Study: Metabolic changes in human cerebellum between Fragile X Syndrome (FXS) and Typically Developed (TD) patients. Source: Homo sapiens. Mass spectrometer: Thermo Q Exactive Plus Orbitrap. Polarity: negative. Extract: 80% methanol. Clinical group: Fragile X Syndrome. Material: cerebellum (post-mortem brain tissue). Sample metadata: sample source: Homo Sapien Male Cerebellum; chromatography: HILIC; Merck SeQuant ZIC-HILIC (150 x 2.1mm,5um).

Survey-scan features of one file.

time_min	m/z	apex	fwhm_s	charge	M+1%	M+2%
8.17	162.066	4.4e4	9	-	-	-
8.17	105.045	4.2e4	10	-	-	-
8.17	107.043	4.1e4	10	-	-	-
8.17	229.044	3.7e4	20	-	-	-
8.17	136.996	2.6e4	9	-	-	-
8.17	164.954	2.3e4	17	-	-	-
8.17	107.024	2.3e4	9	-	-	-
8.17	150.001	2.2e4	6	-	-	-
8.17	94.992	1.9e4	6	-	-	-
8.20	99.924	1.4e5	58	-	-	-
8.20	291.131	9.2e4	6	-	-	-
8.20	101.932	8.9e4	9	-	-	-
8.20	329.087	8.6e4	9	1	16	7
8.20	284.980	7.9e4	8	1	7	-
8.20	356.150	7.7e4	10	-	-	-
8.20	132.922	6.6e4	9	-	-	-
8.20	201.997	5.9e4	9	-	-	-
8.20	161.913	5.8e4	9	-	-	-
8.20	320.082	5.0e4	10	-	-	-
8.20	116.920	4.8e4	7	-	-	-
8.20	180.992	4.2e4	9	-	-	-
8.20	98.938	4.0e4	7	-	-	-
8.20	164.975	3.2e4	6	-	-	-
8.20	129.037	3.2e4	14	-	-	-
8.20	93.000	3.0e4	12	-	-	-
8.20	381.110	2.8e4	9	-	-	-
8.20	115.050	2.7e4	67	-	-	-
8.20	253.988	2.5e4	7	-	-	-
8.20	288.930	2.5e4	10	-	-	-
8.20	385.147	2.5e4	9	-	-	-
8.20	218.982	2.4e4	6	-	-	-
8.20	365.135	2.3e4	16	-	-	-
8.20	202.995	2.2e4	6	-	-	-
8.20	173.045	2.0e4	7	-	-	-
8.20	390.878	2.0e4	17	-	-	-
8.20	113.925	2.0e4	6	-	-	-
8.20	301.998	1.9e4	9	-	-	-
8.20	493.120	1.5e5	9	1	42	40
8.20	481.165	5.2e4	7	-	-	-
8.20	336.106	4.8e4	15	-	-	-
8.20	409.041	4.5e4	9	1	33	-
8.20	661.172	3.3e4	10	1	46	46
8.20	459.170	2.7e4	7	-	-	-
8.22	208.984	1.8e5	10	-	-	-
8.22	131.045	1.7e5	6	-	-	-
8.22	347.051	9.3e4	16	-	-	-
8.22	262.972	7.3e4	19	-	-	-
8.22	183.986	6.9e4	7	-	-	-
8.22	245.987	3.7e4	9	-	-	-
8.22	349.046	3.6e4	16	-	-	-
8.22	155.070	2.7e4	29	-	-	-
8.22	497.138	2.4e4	9	-	-	-
8.23	364.092	2.5e4	10	-	-	-
8.25	146.058	1.3e5	14	-	-	-
8.25	270.077	5.5e4	10	-	-	-
8.25	460.110	5.3e4	14	-	-	-
8.25	335.943	3.7e4	19	-	-	-
8.25	640.117	3.4e4	14	1	34	49
8.25	317.992	3.1e4	16	-	-	-
8.25	136.918	2.5e4	9	-	-	-
8.25	472.065	1.1e5	13	1	34	-
8.25	257.078	3.9e4	14	-	-	-
8.25	471.071	3.1e4	10	-	-	-
8.25	387.987	2.5e4	13	1	22	-
8.25	288.951	2.2e4	19	-	-	-
8.25	476.084	2.1e4	14	-	-	-
8.27	238.020	1.4e5	16	-	-	-
8.27	191.019	1.4e5	35	-	-	-
8.27	218.992	1.2e5	16	-	-	-
8.27	75.007	9.7e4	45	-	-	-
8.27	308.033	7.5e4	14	1	6	-
8.27	91.029	7.3e4	22	-	-	-
8.27	201.965	6.2e4	19	-	-	-
8.27	125.034	5.4e4	22	-	-	-
8.27	220.987	5.1e4	16	-	-	-
8.27	131.034	4.9e4	17	-	-	-
8.27	113.023	4.2e4	37	-	-	-
8.27	145.004	3.8e4	13	-	-	-
8.27	317.038	3.4e4	10	-	-	-
8.27	281.997	2.9e4	14	-	-	-
8.27	183.138	2.3e4	32	-	-	-
8.27	200.173	2.3e4	12	-	-	-
8.27	315.051	1.9e4	3	-	-	-
8.27	335.095	9.9e4	17	-	-	-
8.27	298.024	9.9e4	10	-	-	-
8.29	272.956	1.0e5	13	-	-	-
8.29	125.006	6.3e4	14	-	-	-
8.29	474.061	5.4e4	12	-	-	-
8.29	205.921	5.2e4	12	-	-	-
8.29	273.000	4.5e4	10	-	-	-
8.29	97.028	3.7e4	7	-	-	-
8.29	321.014	3.4e4	9	-	-	-
8.29	487.201	2.9e4	10	-	-	-
8.29	209.030	2.7e4	14	-	-	-
8.29	293.051	2.5e4	6	-	-	-
8.29	110.023	2.4e4	9	-	-	-
8.29	224.932	2.2e4	13	-	-	-
8.29	138.018	2.1e4	7	-	-	-
8.30	367.052	6.3e4	7	1	9	-
8.30	255.019	4.3e4	22	-	-	-
8.30	502.029	2.9e4	10	1	44	50
8.30	370.929	2.5e4	12	-	-	-
8.32	190.035	1.6e5	14	-	-	-
8.32	111.008	1.1e5	16	-	-	-
8.32	322.022	1.1e5	9	1	7	-
8.32	135.029	1.1e5	14	-	-	-
8.32	79.956	9.3e4	13	-	-	-
8.32	112.987	8.0e4	10	-	-	-
8.32	343.075	7.5e4	12	-	-	-
8.32	359.042	6.0e4	6	1	12	-
8.32	102.018	5.8e4	12	-	-	-
8.32	253.031	5.0e4	13	-	-	-
8.32	429.956	4.8e4	9	-	-	-
8.32	418.001	3.7e4	9	-	-	-
8.32	220.178	2.6e4	6	-	-	-
8.32	74.992	2.6e4	17	-	-	-
8.32	337.996	2.6e4	7	-	-	-
8.32	348.048	2.4e4	19	-	-	-
8.32	619.063	2.4e4	13	-	-	-
8.32	482.092	2.2e4	13	-	-	-
8.32	543.016	2.1e4	7	-	-	-
8.32	238.929	2.0e4	12	-	-	-
8.32	286.978	9.6e4	10	-	-	-
8.32	430.954	3.0e4	7	-	-	-
8.32	501.217	2.5e4	12	1	26	-
8.32	523.083	2.4e4	12	1	33	-
8.32	521.034	2.2e4	9	-	-	-
8.32	499.052	2.0e4	9	-	-	-
8.34	99.007	9.0e4	20	-	-	-
8.34	451.011	8.6e4	10	1	30	38
8.34	71.012	8.6e4	12	-	-	-
8.34	131.034	7.2e4	13	-	-	-
8.34	226.996	5.5e4	23	-	-	-
8.34	124.010	5.0e4	10	-	-	-
8.34	365.036	4.1e4	7	-	-	-
8.34	189.003	3.7e4	14	-	-	-
8.34	253.002	3.4e4	9	-	-	-
8.34	125.003	3.4e4	10	-	-	-
8.34	145.013	3.3e4	14	-	-	-
8.34	371.083	3.3e4	9	-	-	-
8.34	431.952	2.7e4	10	-	-	-
8.34	225.089	2.6e4	7	-	-	-
8.34	377.014	2.5e4	10	-	-	-
8.34	172.142	2.5e4	20	-	-	-
8.34	576.953	2.5e4	9	-	-	-
8.34	200.981	2.4e4	7	-	-	-
8.34	137.023	2.3e4	6	-	-	-
8.34	358.047	2.1e4	10	-	-	-
8.34	294.055	2.1e4	16	-	-	-
8.34	237.090	2.0e4	4	-	-	-
8.35	439.055	4.3e4	13	-	-	-
8.37	223.932	1.9e5	14	-	-	-
8.37	466.124	1.3e5	16	1	17	-
8.37	148.051	9.7e4	10	-	-	-
8.37	120.056	7.4e4	25	-	-	-
8.37	134.035	7.2e4	7	-	-	-
8.37	186.078	6.4e4	10	-	-	-
8.37	150.066	6.4e4	25	-	-	-
8.37	105.045	5.8e4	10	-	-	-
8.37	173.117	3.5e4	52	-	-	-
8.37	140.071	3.5e4	26	-	-	-
8.37	94.028	3.3e4	14	-	-	-
8.37	257.940	2.8e4	12	-	-	-
8.37	272.008	2.8e4	10	-	-	-
8.37	241.917	2.2e4	19	-	-	-
8.37	256.020	2.0e4	6	-	-	-
8.37	124.039	2.0e4	13	-	-	-
8.37	325.996	3.1e4	16	-	-	-
8.39	136.050	7.2e4	7	-	-	-
8.39	92.024	6.6e4	27	-	-	-
8.39	122.035	6.4e4	13	-	-	-
8.39	308.956	3.2e4	21	-	-	-
8.39	662.102	3.2e4	16	1	23	-
8.39	132.922	3.0e4	6	-	-	-
8.39	228.089	2.7e4	4	-	-	-
8.39	151.050	2.2e4	6	-	-	-
8.39	317.932	2.0e4	6	-	-	-
8.39	291.953	1.2e5	20	-	-	-
8.39	263.925	4.9e4	19	-	-	-
8.39	314.041	2.6e4	14	-	-	-
8.41	273.942	1.5e5	20	-	-	-
8.41	113.034	5.3e4	26	-	-	-
8.41	272.935	5.3e4	23	-	-	-
8.41	83.012	4.3e4	29	-	-	-
8.41	124.051	4.3e4	29	-	-	-
8.41	163.999	3.9e4	19	-	-	-
8.41	255.932	3.7e4	25	-	-	-
8.41	299.097	2.8e4	9	-	-	-
8.44	207.036	6.2e4	9	-	-	-
8.44	204.976	4.6e4	17	-	-	-
8.44	152.071	2.5e4	19	-	-	-
8.44	284.964	2.4e4	14	-	-	-
8.44	278.043	2.1e4	13	-	-	-
8.44	85.998	2.0e4	6	-	-	-
8.44	285.073	2.0e4	13	-	-	-
8.46	341.109	1.3e5	16	-	-	-
8.46	230.039	6.9e4	8	-	-	-
8.46	153.027	3.9e4	10	-	-	-
8.46	199.097	2.9e4	23	-	-	-
8.46	144.915	2.3e4	13	-	-	-
